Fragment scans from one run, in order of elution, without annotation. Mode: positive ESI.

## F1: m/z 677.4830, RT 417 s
ProductMz  norm. int.
89.0592  99
125.0967  86
133.0837  99
149.0918  85
337.1057  1039
338.1057  189
339.1177  85
365.1371  1880
366.1003  95
366.1385  450
674.5255  86
675.4099  195
675.4497  177
677.4827  10000

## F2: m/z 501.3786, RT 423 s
ProductMz  norm. int.
81.0674  90
89.0605  95
142.0840  210
154.0862  397
172.0958  93
482.3791  459
483.3836  237
498.3646  121
499.3776  2113
501.3768  10000

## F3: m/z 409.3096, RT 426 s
ProductMz  norm. int.
81.0686  3545
89.0578  4761
125.0989  2010
151.0770  2063
155.1030  1958
177.1160  2539
195.1217  10000
253.1970  2275
255.2059  2275
389.3133  2063
391.3477  9365
392.3444  4868
407.3179  2698
409.3109  6934

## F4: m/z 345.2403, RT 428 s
ProductMz  norm. int.
89.0611  104
105.0333  594
122.1047  76
125.0773  85
144.9520  92
149.1444  152
151.0942  123
163.0752  1774
164.0809  266
181.0482  76
188.1254  73
256.2704  104
309.2881  73
345.2411  10000

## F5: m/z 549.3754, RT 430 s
ProductMz  norm. int.
87.0420  284
131.0693  510
211.1449  167
298.3542  181
337.1017  269
338.1079  245
381.1887  201
391.2939  172
451.3629  299
546.3467  343
546.4150  1097
547.2937  265
547.3585  2029
549.3746  10000

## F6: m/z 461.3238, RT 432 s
ProductMz  norm. int.
123.1166  432
137.0971  400
162.0234  526
165.0897  1333
177.0829  382
205.1249  519
223.0637  419
404.3419  388
422.3565  488
440.3489  394
441.3336  732
458.3516  1501
459.3575  1451
461.3248  10000

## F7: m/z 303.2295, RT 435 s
ProductMz  norm. int.
80.0491  933
109.1001  591
119.0872  435
121.1022  435
123.1164  669
165.1641  420
172.1257  389
207.1385  404
234.2247  389
249.1864  451
259.2368  373
261.0936  389
287.2365  404
303.2306  10000

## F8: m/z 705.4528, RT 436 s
ProductMz  norm. int.
117.0894  929
125.0008  1008
213.0485  948
225.1153  1067
337.1027  1166
349.2700  1265
365.1391  5771
366.1341  3359
489.3417  3242
687.4862  3538
688.4709  1284
702.4631  3003
703.4761  7490
705.4567  10000

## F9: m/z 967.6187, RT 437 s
ProductMz  norm. int.
87.0431  718
463.3321  617
483.3801  1044
497.3733  539
499.3839  583
507.3556  1077
511.3757  651
723.3616  595
921.6236  651
922.6213  673
963.6528  1515
964.5706  595
965.6144  1459
967.6140  10000

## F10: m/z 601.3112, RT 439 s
ProductMz  norm. int.
179.0684  663
259.0345  699
315.0964  1538
316.1040  200
471.1763  439
499.2430  378
500.2472  183
501.2616  154
527.2389  696
528.2374  152
545.2449  598
546.2499  199
599.3895  170
601.3124  10000

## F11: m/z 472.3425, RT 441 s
ProductMz  norm. int.
119.0830  524
125.0975  543
135.1179  804
143.1066  651
159.0959  551
159.1138  615
161.1315  1085
163.1469  597
205.0935  705
303.2216  524
357.2753  1157
358.2804  850
470.3276  660
472.3427  10000

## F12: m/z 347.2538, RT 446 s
ProductMz  norm. int.
99.1163  422
111.1037  372
112.0858  524
134.8649  574
135.0720  372
153.0932  540
164.0779  422
257.1522  422
268.0954  507
271.2570  524
327.1793  439
330.1554  355
345.2462  1199
347.2568  10000

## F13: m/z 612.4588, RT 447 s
ProductMz  norm. int.
125.0944  1088
133.0849  1700
277.2132  1028
279.2300  1384
295.1987  949
317.1728  1739
335.2582  1047
453.3485  1008
499.5535  1008
609.4127  1384
609.9080  1285
610.4290  1700
610.4659  1147
612.4604  10000

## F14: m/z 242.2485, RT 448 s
ProductMz  norm. int.
81.0676  401
83.0851  436
84.0808  976
85.0997  331
95.0853  958
98.0975  540
136.9350  488
147.0001  592
149.1311  540
165.0790  401
242.2489  10000

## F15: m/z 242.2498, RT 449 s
ProductMz  norm. int.
83.0815  246
85.0679  305
85.1017  295
99.0799  236
127.1474  216
132.0586  216
141.1667  413
200.1180  256
207.1379  197
208.1378  197
210.1918  354
227.1622  275
236.9604  383
242.2475  10000

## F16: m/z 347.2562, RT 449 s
ProductMz  norm. int.
81.0702  802
83.0833  909
103.0738  989
164.0779  615
165.0919  749
203.1190  615
254.1851  695
271.2571  1123
274.0854  615
326.1983  615
328.0863  749
345.2167  641
345.2516  695
347.2572  10000

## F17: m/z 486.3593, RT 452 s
ProductMz  norm. int.
135.1182  648
161.1338  564
213.1110  504
231.1233  484
321.2616  344
357.2763  624
467.3443  372
469.3549  628
483.3942  8546
484.3969  5236
486.3620  10000

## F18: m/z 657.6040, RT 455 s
ProductMz  norm. int.
135.1169  555
149.1333  482
247.2424  983
265.2505  1786
311.2946  10000
312.2969  2172
655.4655  409

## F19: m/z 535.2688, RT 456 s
ProductMz  norm. int.
393.2049  199
405.2086  513
407.2139  246
419.2217  302
433.1995  206
434.2533  194
435.2529  454
447.2168  461
493.3438  243
507.2700  616
508.2762  194
532.3881  250
533.3558  1421
535.2702  10000

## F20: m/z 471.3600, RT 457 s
ProductMz  norm. int.
79.0548  407
83.0866  345
107.0859  513
119.0838  451
121.1018  496
135.1167  345
149.0963  584
187.0349  451
195.1254  336
454.3438  434
468.3905  425
469.3278  2345
469.3732  513
471.3644  10000

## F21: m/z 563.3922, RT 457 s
ProductMz  norm. int.
145.0833  1202
165.0892  881
207.1017  3120
207.1355  10000
208.1044  1155
249.1468  1536
251.1273  3059
266.1481  3845
267.1575  3667
337.2296  869
553.3456  1131
560.4178  1393
561.3733  2428
563.3898  6152

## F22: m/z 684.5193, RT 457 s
ProductMz  norm. int.
171.0997  225
296.2556  666
337.1025  297
338.1088  373
366.1358  400
367.1404  289
666.5002  232
667.5118  301
681.4281  590
681.4537  666
681.5095  354
682.4393  419
682.5046  2101
684.5202  10000

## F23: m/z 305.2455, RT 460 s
ProductMz  norm. int.
80.0491  96
81.0677  92
127.1355  96
131.0880  153
137.0601  115
165.1305  157
170.1031  107
197.1462  84
223.2092  88
225.1585  111
262.8494  88
273.7838  103
289.2659  145
305.2463  10000

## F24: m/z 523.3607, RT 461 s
ProductMz  norm. int.
85.0993  113
89.0557  115
95.0855  141
205.1244  113
209.0770  263
210.0818  117
211.0953  723
267.1174  176
313.2702  163
520.3239  150
520.3634  209
520.8347  156
521.3474  2053
523.3621  10000

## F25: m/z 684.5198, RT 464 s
ProductMz  norm. int.
277.2163  194
294.2397  184
296.2602  955
337.1037  286
366.1343  168
388.2885  240
486.3988  298
648.4996  171
666.5006  422
667.5084  330
681.4520  736
681.5187  623
682.5042  1281
684.5194  10000

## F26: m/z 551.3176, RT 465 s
ProductMz  norm. int.
87.0410  442
133.0828  480
153.0896  356
169.0279  380
211.0877  418
266.1468  372
477.2439  976
548.3218  372
548.3647  434
548.3946  442
548.4456  589
548.8728  380
549.3770  5645
551.3199  10000

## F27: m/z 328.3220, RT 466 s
ProductMz  norm. int.
93.0704  694
111.1152  860
123.1158  543
137.1329  784
149.0621  558
163.1485  1161
170.1537  528
203.0293  634
220.2688  588
299.2590  966
310.3087  694
311.3250  603
326.3723  890
328.3226  10000

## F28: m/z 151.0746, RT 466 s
ProductMz  norm. int.
91.0510  594
93.0701  432
105.0689  1081
123.0720  757
151.0746  10000

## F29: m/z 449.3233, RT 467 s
ProductMz  norm. int.
85.1043  610
95.0423  454
105.0707  468
127.0150  497
160.1132  497
183.0405  497
199.1467  482
269.1582  482
413.3434  511
416.3504  596
429.3721  497
431.3555  809
447.2142  525
449.3249  10000

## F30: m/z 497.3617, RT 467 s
ProductMz  norm. int.
177.1239  460
183.1714  665
221.1090  411
277.2158  665
295.2256  551
381.2770  4692
382.2772  493
423.2884  1077
439.3191  895
440.3201  477
494.5638  10000
495.3535  1940
495.5692  4592
497.3574  7207

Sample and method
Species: Homo sapiens
Acquired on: maXis
Study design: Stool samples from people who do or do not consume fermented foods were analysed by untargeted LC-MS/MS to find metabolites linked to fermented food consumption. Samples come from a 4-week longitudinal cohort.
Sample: material: feces
Study: Danone fermentation study
Accession: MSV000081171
